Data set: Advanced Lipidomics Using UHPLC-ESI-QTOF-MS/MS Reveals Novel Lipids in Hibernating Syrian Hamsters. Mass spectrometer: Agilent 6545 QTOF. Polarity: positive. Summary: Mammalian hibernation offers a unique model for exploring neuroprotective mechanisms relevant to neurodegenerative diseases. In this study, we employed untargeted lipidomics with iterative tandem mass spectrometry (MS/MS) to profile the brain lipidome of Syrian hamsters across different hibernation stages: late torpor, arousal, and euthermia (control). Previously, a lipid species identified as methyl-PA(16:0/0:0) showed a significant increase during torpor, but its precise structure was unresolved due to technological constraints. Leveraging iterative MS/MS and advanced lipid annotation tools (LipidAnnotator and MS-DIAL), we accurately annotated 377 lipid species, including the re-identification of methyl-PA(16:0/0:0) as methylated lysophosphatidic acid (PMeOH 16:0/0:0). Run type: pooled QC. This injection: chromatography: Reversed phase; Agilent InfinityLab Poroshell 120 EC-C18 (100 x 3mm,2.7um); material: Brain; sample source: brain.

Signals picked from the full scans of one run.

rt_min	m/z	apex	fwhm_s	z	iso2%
5.37	984.459	1.3e3	8	2	-
5.37	647.502	9.3e2	6	-	-
5.37	946.459	7.5e2	9	-	-
5.38	962.481	1.9e3	5	2	-
5.38	940.498	1.4e3	5	2	-
5.38	973.471	1.1e3	6	2	-
5.40	848.579	1.1e3	9	1	-
5.43	170.154	4.9e3	272	1	-
5.43	631.482	3.8e3	5	1	-
5.43	919.494	2.7e3	11	2	-
5.43	597.487	1.8e3	5	1	-
5.43	1544.865	1.5e3	6	1	57
5.43	760.549	1.2e3	11	-	-
5.43	366.140	1.0e3	6	-	-
5.43	786.525	9.2e2	5	-	-
5.43	595.412	8.9e2	4	-	-
5.45	476.446	2.5e3	6	1	-
5.45	1566.847	1.4e3	6	1	47
5.45	298.347	1.2e3	108	-	-
5.45	477.391	8.1e2	8	-	-
5.47	130.159	5.4e3	355	-	-
5.47	286.232	8.8e2	180	-	-
5.48	856.513	1.7e3	12	1	-
5.48	814.558	1.6e3	6	1	-
5.48	711.494	1.5e3	5	1	-
5.48	599.448	9.0e2	5	-	-
5.48	178.123	9.0e2	11	-	-
5.50	657.499	4.5e3	6	1	-
5.50	744.553	1.0e3	8	1	-
5.50	621.426	9.7e2	5	-	-
5.50	836.542	9.1e2	6	1	-
5.52	930.484	2.7e3	11	2	-
5.52	1057.430	2.5e3	7	2	-
5.52	457.320	1.5e3	13	-	-
5.52	292.103	1.0e3	7	-	-
5.52	1384.829	9.5e2	6	1	-
5.52	921.482	8.5e2	4	1	-
5.52	1151.403	8.3e2	9	2	-
5.52	437.353	7.8e2	15	-	-
5.53	1181.750	8.8e3	6	1	24
5.53	963.457	7.4e3	7	2	-
5.53	1203.732	7.4e3	6	1	27
5.53	974.449	3.3e3	7	2	-
5.53	728.602	2.0e3	6	1	-
5.53	395.305	1.8e3	13	1	-
5.53	409.320	1.7e3	11	-	-
5.53	443.305	1.7e3	12	-	-
5.53	865.548	1.7e3	4	-	-
5.53	1046.438	1.5e3	7	2	-
5.53	423.337	1.4e3	14	-	-
5.53	274.092	1.4e3	7	-	-
5.53	850.594	1.2e3	13	1	-
5.53	765.526	1.2e3	27	-	-
5.53	1163.740	1.1e3	6	1	-
5.53	726.543	1.1e3	8	-	-
5.53	1023.442	7.8e2	10	2	-
5.53	960.452	7.6e2	7	2	-
5.55	971.444	9.0e2	5	2	-
5.57	506.401	2.0e3	40	1	-
5.57	469.328	8.6e2	39	-	-
5.58	110.097	3.1e3	226	-	-
5.58	700.571	2.4e3	6	1	-
5.58	112.095	1.3e3	201	-	-
5.58	742.581	1.2e3	5	1	-
5.58	722.552	1.2e3	6	-	-
5.58	116.144	1.0e3	80	-	-
5.58	808.545	9.3e2	17	1	-
5.58	824.538	8.8e2	11	1	-
5.58	724.570	8.0e2	6	1	-
5.60	509.431	3.4e3	6	1	-
5.60	798.564	1.5e3	6	1	-
5.62	790.538	4.1e3	11	1	-
5.62	748.527	3.2e3	11	-	-
5.63	447.346	3.6e3	42	1	-
5.63	842.589	1.1e3	8	1	-
5.63	140.126	1.1e3	116	-	-
5.63	830.530	9.0e2	13	1	-
5.65	826.595	2.2e3	6	1	-
5.65	124.112	1.9e3	202	-	-
5.65	178.124	1.4e3	10	-	-
5.65	817.500	7.6e2	5	-	-
5.67	508.483	1.5e3	6	-	-
5.67	812.543	1.1e3	8	1	-
5.68	807.538	1.4e3	12	-	-
5.68	1494.828	1.1e3	6	1	42
5.68	1472.844	9.9e2	7	1	-
5.70	184.170	1.6e3	107	-	-
5.72	476.446	1.9e3	5	1	-
5.72	824.578	1.5e3	8	1	-
5.72	498.426	8.2e2	7	-	-
5.73	164.924	9.6e2	55	-	-
5.73	714.586	7.7e2	28	1	-
5.73	828.514	7.6e2	12	1	-
5.75	806.534	2.8e3	9	-	-
5.77	766.537	4.1e3	7	1	18
5.77	726.587	3.7e3	6	1	17
5.77	485.432	2.1e3	7	1	-
5.77	283.175	2.1e3	289	-	-
5.77	748.568	1.7e3	6	1	-
5.77	427.380	1.1e3	12	-	-
5.77	850.508	1.1e3	6	1	-
5.77	599.502	9.0e2	6	-	-
5.77	468.453	8.9e2	5	-	-
5.77	325.228	8.5e2	241	-	-
5.77	1100.062	8.2e2	7	2	-
5.77	708.576	7.5e2	5	-	-
5.78	804.609	1.1e3	11	1	-
5.78	178.127	7.9e2	9	-	-
5.80	469.365	2.0e3	6	1	-
5.80	726.542	9.7e2	9	1	-
5.82	505.397	4.9e3	43	-	-
5.82	385.346	2.4e3	6	1	-
5.82	827.688	1.6e3	4	-	-
5.82	367.335	1.2e3	7	-	-
5.82	489.404	1.0e3	6	-	-
5.82	744.554	1.0e3	8	1	-
5.83	425.339	3.8e3	5	1	-
5.83	764.524	1.2e3	11	-	-
5.85	883.532	4.8e3	6	1	13
5.85	905.514	4.7e3	6	1	18
5.85	927.496	2.3e3	6	1	-
5.85	900.558	2.2e3	6	1	-
5.85	782.532	1.9e3	18	1	-
5.85	1101.041	9.1e2	5	2	-
5.87	228.178	9.6e2	124	-	-
5.87	1079.057	8.0e2	7	2	-
5.90	748.528	2.6e3	10	1	-
5.90	178.124	1.1e3	7	-	-
5.92	340.357	3.8e3	6	1	-
5.92	788.522	9.0e2	12	1	-
5.92	608.465	8.4e2	7	-	-
5.93	697.526	1.4e3	7	1	-
5.97	649.519	1.7e3	6	-	-
5.98	931.531	9.6e2	5	-	-
5.98	645.498	8.0e2	19	-	-
5.98	400.292	8.0e2	169	-	-
6.00	678.507	2.1e3	7	1	-
6.00	445.379	1.0e3	44	-	-
6.00	558.451	8.8e2	19	-	-
6.02	985.499	2.4e3	7	1	25
6.02	945.484	1.8e3	6	1	-
6.02	612.556	1.6e3	26	-	-
6.02	792.554	1.3e3	12	-	-
6.02	167.154	1.2e3	231	-	-
6.02	155.154	1.0e3	56	-	-
6.02	1011.495	8.1e2	6	1	-
6.03	876.559	6.6e3	6	1	-
6.03	623.503	3.8e3	7	-	-
6.03	1091.442	2.4e3	7	1	22
6.03	812.543	2.3e3	7	1	24
6.03	817.499	1.8e3	6	1	-
6.03	853.569	1.5e3	4	1	-
6.03	795.517	1.4e3	7	1	-
6.03	793.553	1.1e3	7	1	-
6.03	1001.491	1.1e3	6	1	-
6.03	917.584	1.1e3	6	-	-
6.03	639.496	1.1e3	6	-	-
6.03	925.477	1.0e3	6	1	-
6.03	988.475	8.4e2	9	-	-
6.03	671.514	7.7e2	6	-	-
6.05	566.525	3.7e3	7	1	-
6.05	774.544	1.1e3	13	1	-
6.05	425.366	1.1e3	83	-	-
6.05	839.481	8.7e2	6	-	-
6.07	694.523	7.9e2	6	-	-
6.08	549.487	2.3e3	8	1	-
6.10	776.574	2.7e3	14	1	19
6.10	562.567	8.2e2	29	-	-
6.10	226.134	8.2e2	141	-	-
6.10	739.524	7.9e2	4	1	-
6.12	157.170	1.6e3	218	-	-
6.12	778.541	1.1e3	10	-	-
6.12	807.536	7.6e2	6	-	-
6.13	516.426	2.1e3	29	-	-
6.13	1251.837	1.5e3	6	1	-
6.13	820.605	1.5e3	10	1	-
6.13	178.126	8.6e2	13	-	-
6.15	929.512	8.4e3	7	1	19
6.15	701.559	8.4e3	7	1	14
6.15	902.574	5.1e3	7	1	23
6.15	864.584	2.6e3	6	1	24
6.15	649.518	2.0e3	10	1	22
6.15	804.609	1.6e3	8	1	-
6.15	662.511	1.6e3	7	1	-
6.15	1011.514	1.5e3	7	1	-
6.15	1117.458	1.4e3	7	1	-
6.15	951.493	1.3e3	8	-	-
6.15	971.499	1.1e3	7	1	-
6.17	409.320	4.5e3	8	1	-
6.17	838.558	2.1e3	8	1	-
6.17	557.450	2.1e3	37	-	-
6.17	437.353	1.8e3	9	-	-
6.17	723.538	1.6e3	7	1	-
6.17	843.514	1.3e3	7	1	-
6.17	943.601	1.1e3	5	-	-
6.17	1260.180	1.0e3	4	2	-
6.17	779.548	8.2e2	9	-	-
6.18	605.455	6.6e3	21	1	-
6.18	395.305	5.1e3	8	1	9
6.18	443.305	3.9e3	8	1	12
